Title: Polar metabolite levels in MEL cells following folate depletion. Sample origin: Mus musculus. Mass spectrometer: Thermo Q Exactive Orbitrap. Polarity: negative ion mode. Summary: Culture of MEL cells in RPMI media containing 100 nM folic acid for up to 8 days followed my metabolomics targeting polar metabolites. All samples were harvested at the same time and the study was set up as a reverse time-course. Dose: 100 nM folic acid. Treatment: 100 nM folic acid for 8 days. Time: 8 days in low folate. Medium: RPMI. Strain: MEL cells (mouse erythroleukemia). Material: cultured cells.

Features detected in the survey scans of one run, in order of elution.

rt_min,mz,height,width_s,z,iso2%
1.71,415.345,6.8e4,10,-,-
1.71,315.076,6.0e4,10,-,-
1.71,381.233,5.1e4,11,-,-
1.71,736.534,4.9e4,10,-,-
1.73,303.234,4.1e5,11,1,-
1.73,279.234,2.9e5,13,-,-
1.73,388.157,2.4e5,19,1,-
1.73,435.959,2.3e5,10,-,-
1.73,644.603,2.0e5,17,1,-
1.73,389.329,1.6e5,13,-,-
1.73,778.531,1.3e5,13,1,-
1.73,763.569,1.1e5,29,-,-
1.73,671.469,9.0e4,23,1,-
1.73,552.274,8.1e4,11,-,-
1.73,339.165,8.0e4,9,-,-
1.73,327.292,5.9e4,7,-,-
1.73,329.307,5.4e4,9,-,-
1.75,267.234,3.4e5,13,1,-
1.75,390.241,1.8e5,13,-,-
1.75,343.171,1.5e5,11,-,-
1.75,254.221,1.4e5,23,-,-
1.75,301.218,1.3e5,9,-,-
1.75,293.144,1.3e5,10,-,-
1.75,436.246,1.1e5,13,-,-
1.75,832.612,1.1e5,32,-,-
1.75,325.149,9.9e4,7,-,-
1.75,618.588,9.2e4,17,-,-
1.75,780.582,9.1e4,55,-,-
1.75,554.292,8.6e4,10,-,-
1.75,321.175,7.7e4,11,-,-
1.75,79.957,7.6e4,9,-,-
1.75,896.607,5.4e4,10,-,-
1.75,509.290,5.4e4,10,-,-
1.78,277.185,2.2e5,13,-,-
1.78,291.201,1.8e5,13,-,-
1.78,297.245,1.7e5,14,-,-
1.78,218.987,1.6e5,10,-,-
1.78,526.259,1.5e5,14,-,-
1.78,196.985,1.3e5,10,-,-
1.78,447.136,1.0e5,9,-,-
1.78,700.534,9.9e4,53,-,-
1.78,524.301,9.6e4,19,-,-
1.78,530.291,8.0e4,14,-,-
1.78,327.165,7.8e4,7,-,-
1.78,568.271,7.4e4,11,-,-
1.78,674.490,5.4e4,30,-,-
1.78,313.276,5.1e4,11,-,-
1.78,632.603,4.9e4,7,-,-
1.80,248.081,3.7e5,10,2,-
1.80,280.953,3.2e5,7,-,-
1.80,291.125,2.7e5,13,2,-
1.80,621.309,2.1e5,14,1,-
1.80,281.143,1.1e5,6,-,-
1.80,235.171,1.1e5,13,-,-
1.80,132.930,8.2e4,39,-,-
1.80,494.255,7.3e4,29,-,-
1.80,234.065,7.1e4,10,-,-
1.80,506.291,6.1e4,9,-,-
1.80,311.224,6.0e4,13,-,-
1.83,599.323,4.1e5,16,1,-
1.83,219.176,3.8e5,22,1,-
1.83,482.256,3.5e5,32,2,-
1.83,223.029,3.5e5,13,-,-
1.83,528.275,3.4e5,16,1,-
1.83,619.293,3.1e5,16,1,-
1.83,309.172,3.0e5,16,1,-
1.83,597.307,2.9e5,16,1,-
1.83,213.016,2.8e5,24,-,-
1.83,271.229,2.8e5,11,-,-
1.83,297.148,2.6e5,7,-,-
1.83,239.130,2.3e5,13,-,-
1.83,481.249,2.0e5,27,2,-
1.83,646.618,2.0e5,17,1,-
1.83,240.059,1.9e5,11,-,-
1.83,221.155,1.9e5,32,-,-
1.83,241.057,1.7e5,10,-,-
1.83,500.280,1.3e5,14,-,-
1.83,299.203,1.2e5,9,-,-
1.83,643.293,9.1e4,10,-,-
1.83,313.240,9.1e4,19,-,-
1.83,630.345,8.1e4,11,-,-
1.83,265.158,8.1e4,7,-,-
1.83,480.240,8.0e4,13,2,-
1.83,645.309,7.7e4,17,-,-
1.83,220.147,7.5e4,10,-,-
1.83,304.066,7.1e4,7,-,-
1.83,468.240,7.0e4,20,-,-
1.83,497.243,6.9e4,24,-,-
1.83,223.135,6.9e4,20,-,-
1.83,235.135,6.4e4,19,-,-
1.83,341.162,5.8e4,10,-,-
1.83,873.678,5.1e4,11,-,-
1.83,251.166,4.6e4,11,-,-
1.83,544.269,4.4e4,9,-,-
1.85,168.990,3.5e5,7,-,-
1.85,163.062,2.8e5,11,-,-
1.85,478.296,2.5e5,20,1,-
1.85,236.106,1.8e5,17,-,-
1.85,435.253,1.8e5,23,-,-
1.85,130.932,1.7e5,32,-,-
